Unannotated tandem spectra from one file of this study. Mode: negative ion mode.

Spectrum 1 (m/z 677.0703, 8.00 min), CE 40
167.0349 : 54
182.0281 : 227
237.9632 : 50
251.9789 : 159
268.9275 : 407
269.9354 : 41
293.9894 : 47
321.0004 : 1000
364.9904 : 40
417.9752 : 306
418.9826 : 538

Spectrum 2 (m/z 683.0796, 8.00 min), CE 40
182.0281 : 1000
204.0100 : 55
237.9857 : 166
305.0281 : 275
349.0179 : 188
370.9999 : 205
403.0107 : 141
424.9927 : 764

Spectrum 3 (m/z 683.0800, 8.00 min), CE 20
182.0281 : 554
311.0708 : 59
326.9936 : 42
333.0529 : 359
349.0216 : 78
369.0806 : 106
370.0839 : 56
371.0030 : 44
371.0424 : 38
371.1564 : 39
424.9923 : 81
478.0607 : 211
500.0425 : 542
532.0529 : 43
554.0353 : 1000
683.0778 : 776

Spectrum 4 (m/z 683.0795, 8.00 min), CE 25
182.0281 : 853
204.0101 : 35
326.9937 : 45
333.0530 : 156
349.0178 : 310
369.0806 : 46
371.0008 : 261
403.0108 : 78
424.9932 : 401
478.0606 : 212
500.0426 : 390
532.0537 : 63
554.0353 : 1000
683.0779 : 120

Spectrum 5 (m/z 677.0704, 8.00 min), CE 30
167.0349 : 37
182.0281 : 122
268.9275 : 33
321.0004 : 1000
364.9902 : 207
365.0485 : 48
417.9752 : 283
418.9828 : 833

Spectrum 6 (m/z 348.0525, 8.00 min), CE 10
268.0950 : 33
348.0521 : 1000

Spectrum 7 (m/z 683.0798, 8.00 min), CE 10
182.0278 : 12
311.0712 : 80
333.0530 : 90
349.0271 : 13
349.0593 : 24
369.0805 : 61
370.0832 : 32
371.0429 : 25
371.0847 : 9
371.1576 : 53
683.0778 : 1000

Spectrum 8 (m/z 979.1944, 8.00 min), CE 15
182.0281 : 458
311.0709 : 1000
333.0528 : 277
645.1304 : 62

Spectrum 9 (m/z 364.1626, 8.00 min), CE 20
113.0242 : 33
249.0617 : 608
364.1615 : 1000

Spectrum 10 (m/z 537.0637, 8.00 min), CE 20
203.0020 : 1000
333.0532 : 33

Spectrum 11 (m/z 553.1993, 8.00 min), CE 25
182.0281 : 1000
311.0712 : 42
424.9930 : 41

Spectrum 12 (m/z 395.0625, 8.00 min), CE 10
178.0509 : 6
395.0586 : 1000

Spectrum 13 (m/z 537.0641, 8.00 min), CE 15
203.0020 : 1000
333.0529 : 31

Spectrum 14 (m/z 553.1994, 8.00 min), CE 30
182.0281 : 1000
424.9920 : 62

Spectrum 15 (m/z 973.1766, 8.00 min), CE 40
182.0281 : 260
237.9856 : 163
253.9629 : 115
305.0280 : 599
349.0178 : 382
403.0105 : 1000

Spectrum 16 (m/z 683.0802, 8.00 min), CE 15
182.0281 : 133
258.9918 : 16
311.0707 : 100
333.0529 : 278
349.0272 : 39
349.0587 : 20
368.9851 : 17
369.0804 : 61
370.0840 : 24
370.9810 : 34
371.0044 : 16
371.0421 : 31
371.1571 : 80
372.9982 : 16
478.0608 : 28
500.0425 : 104
554.0353 : 135
683.0777 : 1000

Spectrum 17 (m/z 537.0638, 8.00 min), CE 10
203.0020 : 1000
537.0613 : 34

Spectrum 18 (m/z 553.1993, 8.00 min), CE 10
182.0281 : 260
311.0709 : 1000
312.0745 : 33

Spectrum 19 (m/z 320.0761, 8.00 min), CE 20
174.9560 : 101
252.0879 : 1000
274.0697 : 67
320.0797 : 42

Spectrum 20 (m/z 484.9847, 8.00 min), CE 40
110.9756 : 90
145.0618 : 31
151.0400 : 1000
230.9970 : 388

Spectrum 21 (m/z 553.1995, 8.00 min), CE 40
182.0282 : 1000
424.9932 : 48

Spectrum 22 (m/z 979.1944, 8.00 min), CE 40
182.0281 : 1000
204.0101 : 351
333.0538 : 53

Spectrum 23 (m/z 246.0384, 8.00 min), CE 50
79.9566 : 116
80.9644 : 53
83.9301 : 61
94.9460 : 39
97.9459 : 60
109.9332 : 37
111.9488 : 138
119.0494 : 47
122.0604 : 56
123.0444 : 1000
124.0067 : 45
124.0476 : 62
132.0448 : 91
134.0605 : 267
148.0397 : 112
166.0503 : 720
167.0537 : 61
178.0503 : 37

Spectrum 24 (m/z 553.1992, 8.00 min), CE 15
182.0281 : 1000
241.1197 : 36
311.0710 : 876

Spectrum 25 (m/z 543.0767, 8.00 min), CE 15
230.9970 : 1000

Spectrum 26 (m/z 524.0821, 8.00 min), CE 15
212.0023 : 1000

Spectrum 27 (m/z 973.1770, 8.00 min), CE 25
182.0283 : 151
349.0179 : 609
367.0279 : 35
403.0107 : 424
434.0711 : 53
478.0606 : 1000
532.0536 : 934
661.0959 : 310

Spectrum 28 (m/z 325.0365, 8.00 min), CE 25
84.0453 : 138
162.0229 : 1000
211.9878 : 91
229.0143 : 56
254.0349 : 42
307.0615 : 191

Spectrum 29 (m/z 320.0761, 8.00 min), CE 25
88.0403 : 70
146.0457 : 37
146.9610 : 30
174.9561 : 83
208.0978 : 77
252.0879 : 1000
274.0697 : 50

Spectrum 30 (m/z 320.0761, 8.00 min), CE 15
174.9560 : 107
252.0878 : 1000
274.0698 : 77
320.0759 : 145

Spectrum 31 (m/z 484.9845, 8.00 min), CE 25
151.0399 : 110
230.9970 : 1000

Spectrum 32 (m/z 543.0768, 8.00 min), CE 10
230.9969 : 1000

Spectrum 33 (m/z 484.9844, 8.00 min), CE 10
230.9968 : 1000
484.9833 : 135

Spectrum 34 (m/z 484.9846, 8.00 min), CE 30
110.9757 : 55
151.0399 : 349
230.9970 : 1000

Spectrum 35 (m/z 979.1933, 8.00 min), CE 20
182.0280 : 1000
311.0709 : 525
333.0528 : 527

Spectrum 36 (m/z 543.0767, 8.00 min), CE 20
151.0399 : 36
230.9970 : 1000

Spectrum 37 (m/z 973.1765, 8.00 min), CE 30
182.0280 : 220
305.0282 : 137
349.0177 : 900
367.0273 : 66
403.0105 : 1000
478.0602 : 362
532.0530 : 465

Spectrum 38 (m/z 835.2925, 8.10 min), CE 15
263.1040 : 816
307.0683 : 102
549.1971 : 1000
571.1794 : 142

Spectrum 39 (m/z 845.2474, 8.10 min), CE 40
116.0505 : 35
127.0512 : 31
145.0618 : 93
181.9784 : 130
199.9652 : 56
271.0180 : 84
273.0335 : 1000
310.0136 : 101
310.9975 : 205
317.0234 : 62
428.0555 : 67
446.0660 : 44

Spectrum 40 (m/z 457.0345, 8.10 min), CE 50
134.0600 : 294
159.9844 : 95
178.0499 : 119
187.9794 : 66
189.9951 : 418
205.9901 : 115
214.9904 : 36
220.0057 : 64
221.9850 : 50
222.9929 : 158
231.9694 : 1000
232.9724 : 78
233.9852 : 75
234.0071 : 37
266.0266 : 897
267.0297 : 106
323.0481 : 360
324.0514 : 52

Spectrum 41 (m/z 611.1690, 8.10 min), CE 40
127.0512 : 183
145.0618 : 1000
183.9928 : 93
208.9882 : 136
211.9878 : 113
226.9987 : 172
229.0144 : 121
294.0410 : 132
301.0509 : 163
311.0676 : 105
319.0613 : 337
329.0458 : 159
411.0990 : 300
412.0829 : 285
429.1095 : 323
430.0933 : 104
529.1409 : 98
547.1517 : 89

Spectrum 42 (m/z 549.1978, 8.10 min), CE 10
263.1036 : 234
264.1071 : 7
549.1968 : 1000

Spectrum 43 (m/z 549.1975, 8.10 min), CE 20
145.0612 : 161
263.1034 : 1000
264.1067 : 43
549.1968 : 90

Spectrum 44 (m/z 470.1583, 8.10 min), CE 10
206.0459 : 150
263.1040 : 1000

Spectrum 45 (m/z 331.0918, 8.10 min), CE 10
263.1038 : 1000
264.1072 : 60
331.0912 : 301

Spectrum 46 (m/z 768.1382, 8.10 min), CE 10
410.0199 : 1000
411.0233 : 134
589.0785 : 147

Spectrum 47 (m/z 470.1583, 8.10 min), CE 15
145.0617 : 40
206.0459 : 150
263.1039 : 1000

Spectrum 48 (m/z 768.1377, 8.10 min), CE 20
290.9821 : 68
366.0294 : 236
410.0193 : 1000
411.0252 : 279
412.0333 : 47

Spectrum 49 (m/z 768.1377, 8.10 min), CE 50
134.0591 : 157
141.9578 : 433
178.0491 : 305
189.9943 : 99
205.9891 : 98
214.9896 : 207
218.9972 : 141
222.9920 : 247
230.9846 : 653
231.9686 : 1000
233.9843 : 232
237.0077 : 156
246.9922 : 154
266.0258 : 307
274.9746 : 135
321.0316 : 327
323.0472 : 497
365.0213 : 224

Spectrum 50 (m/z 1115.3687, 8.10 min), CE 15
145.0617 : 54
263.1040 : 1000
549.1970 : 198
565.1616 : 58
587.1450 : 43
829.2746 : 40

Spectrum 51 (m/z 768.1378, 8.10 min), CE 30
178.0491 : 68
218.9972 : 52
230.9845 : 34
232.9765 : 38
234.9922 : 44
237.0078 : 74
246.9922 : 139
249.9791 : 32
262.9871 : 142
274.9746 : 165
290.9821 : 241
322.0395 : 52
365.0213 : 180
366.0293 : 1000
367.0337 : 162
410.0192 : 285
411.0267 : 379
412.0310 : 50

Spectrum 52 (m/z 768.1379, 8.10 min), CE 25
178.0491 : 35
246.9922 : 44
262.9871 : 83
274.9746 : 58
290.9821 : 278
365.0213 : 55
366.0294 : 1000
367.0327 : 130
410.0192 : 983
411.0261 : 488
412.0319 : 76

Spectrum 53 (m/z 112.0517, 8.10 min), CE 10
112.0155 : 17
112.0515 : 1000

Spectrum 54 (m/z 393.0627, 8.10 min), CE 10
347.0563 : 1000
348.0596 : 32
393.0615 : 714

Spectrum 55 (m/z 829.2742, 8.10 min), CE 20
145.0609 : 228
263.1031 : 997
547.1508 : 86
565.1612 : 1000
566.1640 : 53
829.2722 : 72

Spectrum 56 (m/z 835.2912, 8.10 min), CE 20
145.0609 : 85
263.1031 : 1000
307.0675 : 189
549.1963 : 532
571.1787 : 55

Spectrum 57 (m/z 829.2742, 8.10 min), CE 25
127.0503 : 32
145.0610 : 709
263.1032 : 994
429.1089 : 67
430.0922 : 60
447.1195 : 64
529.1404 : 31
547.1509 : 314
565.1613 : 1000
566.1645 : 53

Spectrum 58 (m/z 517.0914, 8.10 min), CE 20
145.0618 : 104
230.9970 : 1000
263.1039 : 568

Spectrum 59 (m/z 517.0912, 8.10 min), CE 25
145.0618 : 252
151.0400 : 63
230.9970 : 1000
263.1039 : 406

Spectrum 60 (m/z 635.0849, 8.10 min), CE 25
178.0495 : 43
233.9691 : 37
234.9925 : 73
261.9756 : 53
262.9875 : 54
274.9744 : 47
277.9745 : 232
278.9823 : 200
290.9825 : 142
365.0209 : 54
366.0297 : 1000
367.0329 : 129
410.0195 : 805
411.0258 : 249
412.0322 : 38
433.0091 : 148
434.0123 : 90
435.0100 : 112

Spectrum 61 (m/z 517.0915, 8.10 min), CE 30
110.9756 : 36
145.0618 : 461
151.0399 : 221
230.9970 : 1000
263.1039 : 258

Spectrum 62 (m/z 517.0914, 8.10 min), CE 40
110.9757 : 103
127.0512 : 93
145.0618 : 802
151.0400 : 1000
230.9971 : 641
263.1040 : 62

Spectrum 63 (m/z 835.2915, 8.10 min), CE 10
263.1034 : 548
549.1965 : 1000
550.1994 : 46
571.1789 : 151
835.2895 : 77

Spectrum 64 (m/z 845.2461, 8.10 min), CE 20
273.0325 : 61
317.0224 : 45
318.0302 : 32
335.0330 : 97
446.0651 : 115
536.1360 : 48
537.1388 : 45
563.1230 : 65
564.1063 : 39
581.1334 : 1000
582.1357 : 51

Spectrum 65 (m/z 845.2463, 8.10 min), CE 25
145.0609 : 47
263.1031 : 85
273.0326 : 862
310.9967 : 105
317.0224 : 292
318.0300 : 133
319.0336 : 49
335.0330 : 504
360.0283 : 39
428.0546 : 108
446.0651 : 683
463.0918 : 68
536.1363 : 56
537.1392 : 58
563.1231 : 191
564.1067 : 75
581.1336 : 1000
582.1358 : 44

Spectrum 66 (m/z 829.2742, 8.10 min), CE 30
127.0504 : 66
145.0609 : 1000
263.1032 : 458
319.0608 : 64
411.0985 : 42
412.0819 : 50
429.1089 : 182
430.0916 : 84
447.1195 : 94
504.1449 : 33
529.1404 : 83
547.1509 : 340
565.1614 : 374

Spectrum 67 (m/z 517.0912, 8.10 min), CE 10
230.9970 : 873
263.1039 : 665
517.0900 : 1000

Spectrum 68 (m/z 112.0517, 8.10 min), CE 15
68.0014 : 8
112.0515 : 1000

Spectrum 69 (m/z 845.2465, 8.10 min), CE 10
580.1264 : 103
581.1332 : 1000
582.1355 : 41
845.2448 : 68

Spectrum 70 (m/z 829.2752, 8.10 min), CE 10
263.1039 : 1000
264.1076 : 59
565.1619 : 323
829.2733 : 785

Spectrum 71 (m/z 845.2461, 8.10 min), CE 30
145.0609 : 55
181.9775 : 36
263.1031 : 49
273.0326 : 1000
274.0358 : 31
310.9967 : 141
317.0225 : 146
318.0299 : 57
335.0331 : 234
428.0546 : 129
446.0651 : 357
563.1231 : 57
581.1336 : 132

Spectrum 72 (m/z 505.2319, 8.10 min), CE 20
145.0618 : 260
241.1196 : 1000
263.1040 : 885
505.2283 : 39

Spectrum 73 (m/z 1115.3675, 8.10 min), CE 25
145.0609 : 407
263.1031 : 987
547.1507 : 154
565.1611 : 1000
587.1432 : 147

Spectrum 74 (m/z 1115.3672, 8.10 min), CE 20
145.0608 : 159
263.1030 : 1000
549.1962 : 110
565.1610 : 605
587.1431 : 162
829.2719 : 145

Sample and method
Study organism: Homo sapiens
Data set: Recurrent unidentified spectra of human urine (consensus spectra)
